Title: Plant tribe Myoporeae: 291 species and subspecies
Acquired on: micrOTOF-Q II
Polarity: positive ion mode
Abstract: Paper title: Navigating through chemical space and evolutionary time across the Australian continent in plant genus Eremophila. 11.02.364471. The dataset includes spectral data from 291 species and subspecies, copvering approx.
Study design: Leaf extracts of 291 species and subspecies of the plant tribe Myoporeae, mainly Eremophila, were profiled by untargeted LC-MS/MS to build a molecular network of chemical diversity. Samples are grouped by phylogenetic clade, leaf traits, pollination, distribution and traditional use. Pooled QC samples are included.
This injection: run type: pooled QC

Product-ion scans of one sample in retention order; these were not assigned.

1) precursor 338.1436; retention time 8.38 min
ProductMz	relative abundance
97.0286	263
105.0704	129
119.0863	209
133.0649	116
135.0772	135
145.0666	190
146.0727	543
147.0781	146
159.1198	143
163.0744	362
164.0837	675
165.0890	145
169.0998	317
187.1119	153
197.0988	421
199.1129	170
215.1096	481
225.0907	262
243.1019	641
244.1064	113
261.1129	999
262.1195	162

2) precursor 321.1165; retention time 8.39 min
ProductMz	relative abundance
97.0290	564
105.0700	266
118.0764	207
119.0857	393
121.0649	206
143.0841	180
145.0641	278
146.0730	999
147.0785	202
149.0594	233
159.1154	228
163.0755	473
164.0827	730
169.1007	615
171.1159	191
187.1122	264
197.0966	683
199.1111	184
215.1069	565
225.0914	354
243.1017	517
261.1118	640

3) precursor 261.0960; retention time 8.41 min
ProductMz	relative abundance
79.0544	124
91.0547	222
93.0695	120
97.0287	245
105.0700	336
117.0705	387
118.0772	430
119.0851	637
121.0650	143
131.0496	139
131.0846	119
141.0709	118
143.0854	119
145.0647	280
146.0722	999
147.0773	136
149.0589	193
154.0775	161
156.0934	96
164.0839	137
169.1017	323
197.0951	204

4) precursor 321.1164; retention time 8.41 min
ProductMz	relative abundance
97.0288	531
105.0702	236
118.0775	210
119.0854	408
135.0802	172
143.0856	191
145.0648	295
146.0723	999
147.0778	201
149.0600	209
159.1156	191
163.0753	446
164.0828	738
169.1011	636
171.1157	184
187.1114	260
197.0969	693
199.1118	201
215.1070	568
225.0916	351
243.1021	523
261.1125	659

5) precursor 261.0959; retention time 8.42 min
ProductMz	relative abundance
79.0544	151
91.0547	198
93.0700	111
97.0288	243
105.0697	331
117.0697	331
118.0772	414
119.0853	610
121.0652	147
131.0482	92
131.0840	103
141.0690	100
145.0648	247
146.0720	999
147.0766	123
149.0596	173
154.0769	130
156.0928	104
164.0834	154
169.0998	260
182.0729	94
197.0966	176

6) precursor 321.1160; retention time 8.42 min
ProductMz	relative abundance
97.0286	556
105.0701	272
118.0771	186
119.0849	383
121.0646	181
135.0802	172
145.0645	260
146.0721	999
147.0776	191
149.0590	227
159.1158	201
163.0752	429
164.0830	686
165.0876	176
169.1010	578
187.1119	241
197.0957	727
199.1111	211
215.1068	577
225.0910	356
243.1017	494
261.1119	675

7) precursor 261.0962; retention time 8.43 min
ProductMz	relative abundance
79.0539	120
91.0545	204
93.0709	97
97.0293	259
105.0692	333
117.0702	369
118.0776	397
119.0852	549
121.0648	146
129.0702	94
131.0492	139
141.0702	106
143.0842	103
145.0638	258
146.0729	999
147.0765	132
149.0585	204
154.0779	119
164.0821	171
169.1012	294
182.0736	103
197.0961	204

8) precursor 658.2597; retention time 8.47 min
ProductMz	relative abundance
243.1044	24
261.1130	999
262.1162	148
321.1343	696
322.1358	135
338.1636	102

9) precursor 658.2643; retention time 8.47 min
ProductMz	relative abundance
243.0975	23
261.1124	999
262.1155	129
321.1332	814
322.1379	132
338.1585	113

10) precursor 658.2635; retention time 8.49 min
ProductMz	relative abundance
243.0981	31
261.1128	999
262.1160	151
321.1333	808
322.1353	160
338.1572	132

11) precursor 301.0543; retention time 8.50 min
ProductMz	relative abundance
198.1330	241
223.0397	159
286.0475	999
287.0492	342

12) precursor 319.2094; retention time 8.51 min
ProductMz	relative abundance
97.0286	570
105.0705	297
117.0705	178
118.0773	193
119.0856	415
121.0659	196
135.0797	163
145.0640	293
146.0728	999
149.0591	224
159.1164	184
163.0760	484
164.0826	774
169.1017	549
171.1174	224
187.1112	276
197.0961	741
199.1113	219
215.1065	609
225.0916	443
243.1013	538
261.1117	720

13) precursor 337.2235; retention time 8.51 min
ProductMz	relative abundance
97.0294	327
105.0700	111
119.0857	188
133.0633	101
145.0656	111
146.0721	302
149.0599	99
159.1170	115
163.0741	261
164.0830	528
165.0892	153
169.0996	289
171.1152	96
187.1114	152
197.0939	394
199.1120	165
215.1051	415
216.1076	100
225.0934	236
243.1026	500
261.1118	999
262.1158	158

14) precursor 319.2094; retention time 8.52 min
ProductMz	relative abundance
97.0290	543
105.0702	281
118.0770	203
119.0852	343
133.0653	176
135.0801	162
145.0649	319
146.0720	999
149.0609	175
156.0926	165
159.1158	221
163.0749	493
164.0820	738
169.1009	614
171.1159	164
187.1108	263
197.0958	760
199.1108	211
215.1076	542
225.0905	381
243.1020	502
261.1123	711

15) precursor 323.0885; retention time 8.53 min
ProductMz	relative abundance
97.0280	520
105.0690	312
118.0770	177
119.0846	388
145.0658	247
146.0715	999
147.0764	320
149.0596	235
159.1148	220
163.0745	445
164.0833	700
165.0904	215
169.1012	430
171.1157	217
177.0530	388
197.0958	667
198.1010	227
215.1058	414
225.0903	272
243.1015	470
261.1115	480
262.1161	230

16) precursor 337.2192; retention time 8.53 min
ProductMz	relative abundance
97.0289	282
105.0702	104
119.0842	141
143.0847	101
145.0645	107
146.0732	437
147.0793	111
149.0596	161
159.1166	128
163.0764	220
164.0810	557
169.1011	241
171.1153	131
181.1019	106
187.1137	161
197.0960	367
199.1107	123
215.1059	434
225.0904	203
243.1018	454
261.1107	999
262.1165	146

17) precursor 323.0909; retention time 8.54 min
ProductMz	relative abundance
97.0283	660
105.0704	361
119.0846	475
121.0635	214
135.0790	251
145.0624	266
146.0720	999
147.0777	312
149.0598	269
163.0740	503
164.0828	832
165.0911	292
169.1020	475
170.1034	212
177.0541	769
187.1098	326
197.0967	665
215.1066	527
225.0933	265
243.1023	368
244.1056	199
261.1113	684

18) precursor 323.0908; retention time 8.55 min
ProductMz	relative abundance
97.0283	566
105.0706	231
118.0750	196
119.0854	279
133.0650	207
145.0287	303
145.0623	202
146.0714	755
147.0769	255
149.0578	253
159.1165	204
163.0766	377
164.0842	586
165.0873	235
169.1021	326
177.0552	999
197.0961	535
215.1075	348
225.0913	244
243.1009	318
261.1115	459
262.1166	165

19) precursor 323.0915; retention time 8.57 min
ProductMz	relative abundance
97.0296	236
105.0698	106
119.0852	201
121.0636	117
143.0865	120
145.0292	204
146.0711	375
147.0758	150
163.0764	166
164.0819	202
165.0858	117
169.1011	203
177.0546	999
178.0562	117
197.0977	254
199.1111	99
215.1065	188
225.0928	201
243.1033	127
244.1034	93
261.1094	259
262.1091	91

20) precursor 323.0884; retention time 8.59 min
ProductMz	relative abundance
97.0294	223
105.0670	197
118.0760	127
119.0852	209
121.0650	162
145.0286	212
146.0716	472
147.0786	226
149.0601	140
159.1169	128
163.0782	178
164.0833	350
165.0837	164
169.1002	322
177.0538	999
197.0936	246
199.1110	169
215.1084	257
216.1064	155
225.0910	233
243.1026	197
261.1108	271

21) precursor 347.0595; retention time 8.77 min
ProductMz	relative abundance
150.1073	105
267.1291	142
286.0633	152
289.0378	359
297.0396	154
298.0417	101
314.0378	458
315.0593	116
317.0239	338
331.0388	604
332.0501	999
333.0526	213

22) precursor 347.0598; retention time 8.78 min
ProductMz	relative abundance
99.0431	117
225.1343	88
269.0547	82
289.0302	200
289.0663	113
297.0441	201
298.0363	106
302.0385	101
314.0428	708
315.0564	140
317.0324	285
331.0440	634
332.0521	999
333.0550	143

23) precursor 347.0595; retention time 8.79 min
ProductMz	relative abundance
270.0388	98
289.0369	384
289.1829	125
290.0301	149
297.0374	312
298.0476	171
314.0468	410
315.0426	149
317.0298	436
318.0229	147
331.0462	683
332.0535	999
333.0583	287

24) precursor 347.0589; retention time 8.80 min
ProductMz	relative abundance
107.0859	95
133.0966	124
135.0781	99
163.1033	97
201.1172	108
289.0395	408
289.0867	122
297.0401	325
301.0587	101
302.0421	158
314.0401	616
315.0473	144
317.0279	224
317.0611	279
318.0308	154
331.0417	743
332.0515	999
333.0612	215

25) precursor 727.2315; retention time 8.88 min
ProductMz	relative abundance
137.0628	43
177.0547	999
178.0601	32
207.0644	260
321.0867	33
339.1066	189
340.1149	36
355.1669	50
369.1294	75
371.1279	38

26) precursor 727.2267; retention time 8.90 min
ProductMz	relative abundance
137.0622	43
145.0272	26
177.0543	999
178.0581	129
207.0678	83
247.0957	21
321.1011	40
339.1106	193
340.1096	55
351.1044	21
353.1372	37
354.1356	23
355.1583	79
369.1373	31
371.1553	35

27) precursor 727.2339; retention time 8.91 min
ProductMz	relative abundance
137.0629	51
167.0692	20
177.0552	999
178.0571	111
195.0629	39
207.0672	29
217.0913	24
321.0919	38
339.1091	229
340.1155	31
353.1431	74
355.1664	90
371.1480	40

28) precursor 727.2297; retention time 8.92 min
ProductMz	relative abundance
137.0632	27
167.0702	31
177.0546	999
178.0597	120
179.0644	23
205.1025	27
207.0638	21
321.0958	54
339.1098	239
340.1093	33
353.1495	39
355.1532	108
371.1596	54

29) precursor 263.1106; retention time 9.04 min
ProductMz	relative abundance
91.0554	341
93.0709	171
95.0866	154
97.0284	411
105.0709	618
107.0856	289
111.0429	185
117.0692	342
118.0776	263
119.0859	855
120.0926	235
123.0805	160
133.0647	156
135.0820	164
143.0853	271
146.0733	959
147.0792	999
148.0813	222
164.0823	182
165.0845	159
171.1153	287
199.1120	184

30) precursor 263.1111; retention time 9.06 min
ProductMz	relative abundance
91.0548	295
93.0710	254
97.0282	481
105.0696	779
107.0863	311
111.0446	295
117.0693	316
118.0775	300
119.0859	999
120.0913	198
123.0798	222
133.0651	300
135.0806	194
143.0853	280
145.0660	205
146.0732	678
147.0796	986
149.0602	219
156.0951	188
157.1015	188
171.1158	338
199.1116	381

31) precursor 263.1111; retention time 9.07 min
ProductMz	relative abundance
79.0531	204
91.0554	242
93.0709	182
95.0859	156
97.0287	470
105.0703	768
107.0845	419
111.0440	328
117.0691	192
119.0851	983
120.0908	181
121.0658	172
123.0814	231
133.0653	331
135.0805	292
143.0854	235
146.0721	488
147.0800	999
148.0846	195
157.1014	200
171.1172	459
199.1124	340

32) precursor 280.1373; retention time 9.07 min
ProductMz	relative abundance
79.0550	217
97.0283	426
105.0690	709
107.0858	467
111.0448	429
119.0868	618
133.0648	281
134.0698	150
135.0798	168
143.0869	139
147.0811	787
148.0825	197
151.0749	328
157.0962	204
161.0921	143
171.1148	287
199.1110	999
200.1111	187
217.1220	466
227.1054	262
245.1197	316
263.1278	295

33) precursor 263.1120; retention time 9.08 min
ProductMz	relative abundance
79.0544	230
91.0548	313
93.0702	231
95.0851	173
97.0288	498
105.0702	758
107.0853	380
111.0439	289
117.0693	150
119.0849	851
120.0905	144
123.0802	301
133.0643	359
135.0795	301
143.0857	254
146.0719	233
147.0800	999
148.0854	187
156.0926	177
157.0998	176
171.1162	371
199.1112	479

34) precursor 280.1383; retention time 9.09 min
ProductMz	relative abundance
79.0555	190
95.0860	199
97.0286	571
105.0699	942
107.0853	926
111.0452	527
119.0852	526
121.0639	269
123.0799	400
133.0678	347
135.0800	295
137.0596	224
143.0867	193
147.0798	939
151.0744	520
171.1166	477
189.1265	244
199.1117	999
217.1249	387
227.1064	266
245.1193	695
263.1301	218

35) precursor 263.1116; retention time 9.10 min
ProductMz	relative abundance
79.0541	194
91.0548	265
93.0704	230
95.0854	161
97.0288	461
105.0699	829
107.0853	367
111.0442	272
119.0857	767
120.0911	134
121.0649	132
123.0799	233
133.0651	291
135.0806	249
143.0851	231
147.0801	999
148.0856	179
151.0751	143
156.0924	187
157.1011	152
171.1166	370
199.1125	428

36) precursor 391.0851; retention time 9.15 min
ProductMz	relative abundance
302.0807	138
330.0665	238
358.0718	494
359.0645	139
360.0810	92
361.0467	96
376.0793	999
377.0791	358

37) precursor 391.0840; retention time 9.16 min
ProductMz	relative abundance
95.0464	80
287.0807	80
302.0740	122
302.1279	93
316.2343	87
330.0692	257
331.0692	81
346.1328	86
358.0749	325
358.1350	110
359.0632	74
361.0605	119
361.1638	86
376.0851	999
377.0989	102
378.0821	94

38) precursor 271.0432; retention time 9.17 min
ProductMz	relative abundance
153.0199	999
199.0728	445

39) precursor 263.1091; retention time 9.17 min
ProductMz	relative abundance
79.0539	196
91.0541	272
93.0699	168
95.0855	187
97.0286	470
105.0703	798
107.0857	399
111.0441	311
119.0859	775
120.0919	125
123.0805	248
133.0650	260
134.0715	126
135.0806	257
143.0863	218
147.0803	999
148.0865	158
151.0767	139
156.0925	161
157.1009	182
171.1165	370
199.1117	425

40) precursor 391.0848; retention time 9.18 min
ProductMz	relative abundance
109.1010	90
302.0770	131
304.1204	90
330.0732	280
334.0849	70
347.0787	84
358.0681	288
359.0794	80
361.0358	164
375.0790	179
376.0765	999
377.0792	232
378.0866	76
378.1686	68

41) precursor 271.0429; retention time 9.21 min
ProductMz	relative abundance
105.0748	153
119.0501	244
133.0983	188
153.0167	999
199.0753	313
225.0564	194
227.0752	392
229.0477	235

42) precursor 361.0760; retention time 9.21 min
ProductMz	relative abundance
273.0503	197
300.0662	363
301.0793	214
328.0592	271
331.0680	122
346.0716	999
346.1507	161
346.2219	124

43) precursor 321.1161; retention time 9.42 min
ProductMz	relative abundance
97.0290	999
105.0696	296
117.0699	172
118.0755	170
119.0847	385
121.0652	191
131.0839	185
135.0827	172
145.0661	211
146.0735	604
147.0797	174
149.0591	226
159.1145	222
163.0751	323
164.0835	270
165.0915	267
169.1025	501
171.1149	179
187.1125	199
197.0960	494
215.1060	443
243.0993	369

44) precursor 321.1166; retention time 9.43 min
ProductMz	relative abundance
97.0286	999
105.0694	312
117.0706	162
119.0849	321
131.0854	167
135.0804	202
143.0840	188
145.0639	265
146.0718	657
149.0591	175
159.0800	180
159.1154	247
163.0750	414
164.0830	215
165.0917	284
169.1009	537
187.1110	271
197.0960	591
215.1067	427
225.0914	224
243.1010	342
261.1096	180

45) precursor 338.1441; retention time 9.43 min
ProductMz	relative abundance
97.0274	671
105.0695	219
119.0848	323
121.0659	186
135.0795	213
137.0592	195
145.0614	217
146.0720	627
149.0595	289
159.0816	155
159.1149	204
163.0738	394
164.0850	199
165.0907	532
169.1008	470
171.1147	163
187.1103	260
197.0955	657
215.1069	885
225.0905	353
243.1018	999
261.1125	586

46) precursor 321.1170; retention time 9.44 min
ProductMz	relative abundance
97.0288	999
105.0706	265
118.0781	199
119.0846	320
131.0856	161
133.0639	145
135.0792	220
145.0647	225
146.0721	626
147.0782	222
149.0588	174
159.1163	212
163.0759	341
164.0833	204
165.0915	227
169.1021	378
171.1177	149
187.1111	204
197.0959	533
215.1077	397
225.0901	221
243.1012	374

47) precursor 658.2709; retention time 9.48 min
ProductMz	relative abundance
243.1004	32
261.1115	115
321.1319	999
322.1329	187
338.1594	71

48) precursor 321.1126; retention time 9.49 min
ProductMz	relative abundance
93.0716	190
97.0291	999
105.0697	331
117.0696	173
118.0773	236
119.0850	343
131.0834	217
135.0779	211
143.0834	173
145.0652	270
146.0720	559
149.0616	212
159.1190	222
163.0755	347
164.0822	181
165.0883	303
169.1011	394
187.1109	209
197.0950	546
215.1051	403
225.0917	225
243.1004	323

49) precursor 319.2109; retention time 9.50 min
ProductMz	relative abundance
97.0286	921
105.0698	734
107.0845	304
119.0870	440
131.0861	503
133.0654	300
133.1007	306
135.0824	340
143.0868	326
145.1010	448
146.0725	787
149.0602	311
163.0758	494
164.0832	379
169.1008	733
171.1158	445
187.1144	370
187.1438	531
197.0945	999
215.1069	625
225.0937	362
243.1014	529

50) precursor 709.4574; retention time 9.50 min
ProductMz	relative abundance
127.1215	62
255.2057	138
256.2124	49
273.2240	603
274.1954	46
274.2389	111
301.2157	999
302.2203	269
317.2311	50
319.2281	725
320.2330	196
321.2675	59
337.2265	93

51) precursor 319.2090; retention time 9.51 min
ProductMz	relative abundance
71.0492	239
97.0292	999
105.0697	816
107.0880	386
119.0853	541
131.0859	575
133.0633	279
135.0797	258
143.0876	246
145.0621	285
145.1008	426
146.0724	563
159.1169	390
163.0764	325
164.0845	310
169.0988	451
171.1135	292
187.1455	813
197.0982	571
215.1053	423
225.0929	291
243.1033	390

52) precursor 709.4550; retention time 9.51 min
ProductMz	relative abundance
133.0970	39
159.1464	39
255.2185	63
256.2137	38
273.2239	448
274.2205	96
301.2146	999
302.2192	266
303.2213	60
319.2274	875
320.2314	180
331.1601	44
337.2499	49
500.8870	43
631.0630	44

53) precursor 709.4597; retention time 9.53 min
ProductMz	relative abundance
125.1095	38
199.1867	39
255.2148	72
256.2309	38
273.2209	333
274.2369	96
301.2151	999
302.2231	198
302.2943	38
303.2198	48
319.2289	932
319.3256	37
320.2278	185
337.2362	66
412.1967	45

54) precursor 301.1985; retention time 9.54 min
ProductMz	relative abundance
67.0542	72
69.0712	55
79.0539	43
81.0682	86
91.0542	74
95.0826	55
105.0715	171
107.0860	86
109.0986	55
131.0852	66
133.1004	72
135.1156	73
145.1024	139
147.0803	49
157.0938	47
185.1280	50
187.1445	88
214.1629	47
258.0530	81
286.0457	999
287.0485	144
288.0722	45

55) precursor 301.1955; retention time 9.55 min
ProductMz	relative abundance
79.0521	74
81.0706	68
93.0687	95
97.1023	81
105.0706	72
107.0492	55
109.0971	59
113.1087	47
119.0850	55
121.1006	64
132.0949	67
135.0793	53
147.0766	61
147.1195	57
159.1128	56
161.0916	47
173.1065	54
187.1493	87
199.1479	62
286.0493	999
287.0522	245
288.0757	55

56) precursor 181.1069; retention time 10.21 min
ProductMz	relative abundance
67.0544	110
69.0331	84
69.0686	236
77.0399	187
79.0549	376
81.0682	243
91.0544	232
93.0695	680
95.0852	228
97.0665	80
105.0682	236
107.0853	999
108.0950	96
111.0404	78
119.0841	135
121.0649	161
121.1024	299
122.0829	81
135.1174	410
136.1186	77
145.1031	244
163.1118	284

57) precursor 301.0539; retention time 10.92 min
ProductMz	relative abundance
105.0322	63
107.0834	85
123.0037	63
133.1005	69
137.0202	93
139.0012	59
148.9851	106
153.0163	378
166.9943	163
181.0140	104
223.0402	999
224.0416	167
225.0593	129
241.0449	215
242.0558	115
251.0333	115
255.0656	720
256.0676	174
269.0437	309
270.0475	85
283.0579	480
284.0621	76

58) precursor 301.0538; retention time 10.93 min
ProductMz	relative abundance
103.0529	87
105.0337	64
137.0250	50
139.0038	41
148.9863	160
153.0170	350
154.0170	59
166.9999	129
181.0128	66
195.0475	43
223.0385	999
224.0450	188
225.0556	228
241.0548	127
242.0557	107
251.0349	75
255.0664	785
256.0689	131
269.0457	325
270.0496	76
283.0605	600
284.0617	107

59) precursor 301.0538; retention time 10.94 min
ProductMz	relative abundance
105.0317	84
123.0086	66
125.0222	43
137.0238	98
148.9888	146
153.0162	348
154.0217	56
166.9971	134
181.0158	43
195.0435	48
223.0376	999
224.0411	178
225.0590	197
241.0503	128
242.0612	52
251.0323	83
255.0664	938
256.0675	192
269.0438	407
270.0461	61
283.0603	634
284.0582	162

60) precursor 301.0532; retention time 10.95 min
ProductMz	relative abundance
103.0520	58
105.0348	121
107.0866	31
123.0065	68
137.0253	54
148.9871	121
153.0187	413
154.0160	49
166.9984	124
181.0134	77
223.0382	999
224.0412	119
225.0553	164
241.0500	143
251.0338	100
255.0655	792
256.0680	145
257.0762	47
269.0470	363
270.0459	85
283.0605	621
284.0653	118
